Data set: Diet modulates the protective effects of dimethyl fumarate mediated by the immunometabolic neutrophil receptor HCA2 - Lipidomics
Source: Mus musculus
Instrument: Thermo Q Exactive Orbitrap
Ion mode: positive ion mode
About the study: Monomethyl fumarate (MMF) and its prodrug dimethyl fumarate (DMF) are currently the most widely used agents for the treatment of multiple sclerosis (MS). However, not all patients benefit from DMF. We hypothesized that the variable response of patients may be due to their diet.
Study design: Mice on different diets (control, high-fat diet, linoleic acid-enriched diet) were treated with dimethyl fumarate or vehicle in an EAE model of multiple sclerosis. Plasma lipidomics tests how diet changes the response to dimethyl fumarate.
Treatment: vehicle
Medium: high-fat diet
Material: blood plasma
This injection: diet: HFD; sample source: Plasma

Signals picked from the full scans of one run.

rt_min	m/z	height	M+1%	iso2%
12.38	890.662	5.0e5	49	-
12.38	1596.231	4.6e5	87	-
12.38	728.560	4.6e5	-	-
12.38	1151.206	4.4e5	-	-
12.38	392.292	4.4e5	33	-
12.38	1564.165	2.9e5	98	-
12.38	1538.149	2.4e5	138	80
12.38	867.662	2.2e5	-	-
12.38	1022.567	1.8e5	-	-
12.44	774.542	4.8e6	56	13
12.44	890.586	4.6e6	53	17
12.44	611.540	2.7e6	49	10
12.44	796.526	2.2e6	55	-
12.44	1552.170	1.8e6	99	51
12.44	850.630	1.7e6	54	-
12.44	1590.184	1.5e6	96	-
12.44	605.550	1.4e6	47	-
12.44	1596.132	1.4e6	93	52
12.44	1660.228	1.1e6	104	51
12.44	1574.150	1.1e6	102	-
12.44	1526.868	9.8e5	89	47
12.44	774.930	9.5e5	70	-
12.44	2235.458	9.0e5	-	-
12.44	1634.141	8.6e5	-	-
12.44	864.509	8.1e5	-	-
12.44	1548.170	7.7e5	94	-
12.44	1464.895	7.4e5	75	45
12.44	1612.158	7.4e5	103	47
12.44	1622.214	7.2e5	94	71
12.44	1638.248	7.0e5	112	88
12.44	877.584	6.1e5	-	-
12.44	1600.233	6.0e5	98	-
12.44	1698.239	5.3e5	101	-
12.44	1636.149	5.0e5	-	-
12.44	1006.688	4.9e5	55	-
12.44	859.663	4.5e5	-	-
12.44	897.681	4.4e5	62	-
12.44	1570.158	4.2e5	-	-
12.44	823.100	3.9e5	-	-
12.44	1174.737	3.8e5	118	-
12.44	1656.230	3.4e5	138	-
12.44	1647.205	3.3e5	-	-
12.44	1677.260	3.2e5	-	-
12.44	1527.370	3.2e5	270	-
12.44	757.558	3.2e5	-	-
12.44	888.645	3.2e5	-	-
12.44	841.606	3.2e5	109	-
12.44	796.685	3.0e5	-	-
12.44	1672.222	2.3e5	-	-
12.44	855.670	2.3e5	-	-
12.44	1562.146	2.2e5	-	-
12.44	1163.744	2.1e5	-	-
12.44	1173.238	2.0e5	-	-
12.44	1572.157	1.9e5	-	-
12.49	928.602	3.7e6	53	21
12.49	958.574	7.6e5	52	-
12.49	503.108	7.0e5	-	-
12.49	996.591	5.8e5	60	-
12.49	918.573	3.9e5	-	-
12.49	758.295	3.7e5	-	-
12.49	1594.855	3.4e5	103	58
12.49	1193.741	2.7e5	181	-
12.49	675.517	2.0e5	-	-
12.49	1132.564	1.7e5	-	-
12.54	725.164	6.2e5	-	-
12.54	726.165	4.9e5	-	-
12.54	1026.563	4.4e5	53	-
12.54	727.164	4.1e5	-	-
12.54	704.559	3.7e5	-	-
12.54	1064.578	3.5e5	50	-
12.54	945.593	3.4e5	-	-
12.54	942.616	3.0e5	85	-
12.54	1094.548	2.9e5	-	-
12.59	766.612	6.2e6	49	12
12.63	875.624	7.6e5	30	-
12.63	1181.236	2.7e5	-	-
12.66	807.635	6.5e6	51	12
12.66	870.635	2.3e6	59	-
12.66	934.691	2.0e6	66	21
12.66	1500.853	1.9e6	92	33
12.66	863.632	1.5e6	-	-
12.66	761.923	1.3e6	111	-
12.66	1568.841	7.7e5	86	-
12.66	884.615	5.8e5	64	-
12.66	1280.829	2.4e5	-	-
12.72	920.556	8.2e5	-	-
12.72	1438.878	7.4e5	103	69
12.72	1143.720	6.0e5	-	-
12.72	804.590	5.4e5	-	-
12.72	1453.116	3.0e5	-	-
12.72	734.606	2.4e5	-	-
12.77	794.603	8.2e6	49	-
12.77	820.620	6.0e6	49	-
12.77	781.621	5.6e6	49	10
12.77	852.570	4.8e6	46	17
12.77	575.504	4.1e6	40	-
12.77	610.541	3.9e6	44	-
12.77	1377.090	2.4e6	107	-
12.77	804.627	2.1e6	51	-
12.77	842.604	1.2e6	56	-
12.77	639.571	9.6e5	40	-
12.77	1546.180	8.1e5	100	-
12.77	1525.198	6.3e5	-	-
12.77	763.532	5.6e5	-	-
12.77	738.576	4.5e5	-	-
12.77	866.587	4.4e5	-	-
12.77	842.541	3.5e5	-	-
12.81	728.559	8.4e6	47	11
12.81	1403.105	7.6e6	89	39
12.81	960.706	2.8e6	70	-
12.81	716.596	2.1e6	41	-
12.81	776.556	1.6e6	42	-
12.81	750.541	1.2e6	-	-
12.81	797.589	9.9e5	58	-
12.81	869.561	9.3e5	-	-
12.81	1155.727	5.2e5	93	-
12.81	798.539	5.0e5	-	-
12.88	1550.209	6.6e6	89	40
12.88	1572.192	4.5e6	104	65
12.88	613.556	3.9e6	52	-
12.88	1542.184	3.6e6	114	53
12.88	1516.166	2.4e6	72	-
12.88	619.529	2.1e6	-	-
12.88	1564.164	1.6e6	71	-
12.88	966.696	1.5e6	62	-
12.88	1582.210	1.4e6	72	60
12.88	872.613	1.4e6	48	-
12.88	751.525	1.3e6	61	-
12.88	1191.395	1.2e6	151	-
12.88	788.498	1.2e6	54	-
12.88	1560.231	1.1e6	105	50
12.88	1625.221	1.1e6	121	80
12.88	1595.243	1.0e6	65	-
12.88	847.665	1.0e6	-	-
12.88	337.273	9.5e5	-	-
12.88	339.289	9.0e5	-	-
12.88	796.584	7.9e5	-	-
12.88	1638.237	7.6e5	-	-
12.88	1640.183	4.6e5	126	-
12.92	850.630	9.7e6	57	19
12.92	1204.403	5.8e6	124	-
12.92	826.571	4.8e6	51	17
12.92	1598.712	3.0e6	55	18
12.92	1610.235	2.7e6	73	-
12.92	1601.291	2.6e6	-	-
12.92	1610.739	2.5e6	47	-
12.92	811.100	1.9e6	22	-
12.92	1238.397	1.9e6	126	-
12.92	1452.173	1.8e6	102	-
12.92	990.704	1.6e6	82	-
12.92	1644.733	1.6e6	-	-
12.92	1588.231	1.0e6	80	-
12.92	1218.425	9.3e5	-	-
12.92	1203.419	8.6e5	-	-
12.92	1632.204	8.4e5	138	-
12.92	2386.826	8.1e5	-	-
12.92	874.670	8.1e5	-	-
12.92	810.678	7.9e5	-	-
12.92	1273.395	7.7e5	-	-
12.92	2005.034	7.7e5	-	-
12.92	1678.728	7.4e5	-	-
12.92	1648.213	5.8e5	139	100
12.92	789.739	5.7e5	-	-
12.92	1680.214	5.5e5	-	-
12.92	1226.389	4.9e5	-	-
12.92	1656.752	4.6e5	-	-
12.92	1569.227	4.6e5	116	-
12.92	1608.230	4.4e5	-	-
12.92	1253.809	4.4e5	-	-
12.92	1233.882	4.3e5	-	-
12.92	789.204	3.6e5	-	-
12.99	826.631	4.1e6	45	17
12.99	1215.931	4.1e6	127	-
12.99	1666.194	3.7e6	95	51
12.99	788.557	3.6e6	61	-
12.99	1249.925	1.7e6	144	-
12.99	1689.247	1.6e6	111	66
12.99	822.124	1.4e6	47	-
12.99	1272.891	1.2e6	-	-
12.99	1621.765	1.2e6	-	-
12.99	799.606	1.1e6	124	-
12.99	1227.455	1.1e6	173	-
12.99	1306.887	9.2e5	-	-
12.99	1283.915	8.0e5	137	-
12.99	849.621	8.0e5	-	-
12.99	1295.944	7.7e5	-	-
12.99	1645.222	7.3e5	87	-
12.99	1318.414	7.2e5	-	-
12.99	1735.189	6.7e5	-	-
12.99	1597.190	6.5e5	-	-
12.99	1245.412	6.3e5	113	-
12.99	845.092	6.1e5	-	-
12.99	1262.453	5.4e5	-	-
12.99	1318.918	5.2e5	-	-
12.99	1655.253	4.6e5	-	-
12.99	856.623	4.3e5	-	-
12.99	848.614	3.7e5	-	-
12.99	937.550	2.3e5	-	-
13.04	901.638	4.1e6	52	13
13.04	742.611	2.2e6	45	-
